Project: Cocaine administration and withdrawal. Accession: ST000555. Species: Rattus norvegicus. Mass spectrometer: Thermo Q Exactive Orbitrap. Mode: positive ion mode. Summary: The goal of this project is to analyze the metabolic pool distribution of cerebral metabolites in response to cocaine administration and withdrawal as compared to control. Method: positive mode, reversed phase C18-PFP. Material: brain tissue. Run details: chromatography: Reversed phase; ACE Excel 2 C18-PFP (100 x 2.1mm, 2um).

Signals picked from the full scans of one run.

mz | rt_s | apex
540.1 | 269 | 7.7e4
529.0 | 269 | 7.6e4
908.3 | 269 | 7.4e4
984.6 | 269 | 5.3e4
206.9 | 269 | 5.2e4
268.1 | 269 | 5.0e4
433.2 | 269 | 3.7e4
389.4 | 269 | 3.2e4
322.3 | 270 | 9.2e4
713.8 | 270 | 4.9e4
535.8 | 270 | 4.1e4
384.2 | 270 | 3.3e4
527.1 | 270 | 2.9e4
269.0 | 270 | 2.9e4
160.3 | 270 | 3.6e4
548.6 | 270 | 2.8e4
551.1 | 271 | 9.2e4
547.5 | 271 | 3.4e4
918.3 | 271 | 6.1e4
553.6 | 271 | 5.3e4
563.1 | 271 | 4.4e4
538.3 | 271 | 3.6e4
562.1 | 271 | 6.6e4
331.0 | 271 | 5.6e4
849.9 | 271 | 3.7e4
239.2 | 271 | 3.4e4
332.0 | 271 | 3.2e4
544.8 | 271 | 3.1e4
934.0 | 271 | 2.8e4
314.2 | 271 | 2.6e4
549.2 | 271 | 2.6e4
241.4 | 271 | 2.6e4
573.1 | 272 | 7.2e4
261.2 | 272 | 4.5e4
907.1 | 272 | 3.7e4
559.9 | 272 | 3.3e4
314.4 | 272 | 3.1e4
575.5 | 272 | 2.7e4
555.8 | 272 | 2.7e4
192.2 | 272 | 1.2e5
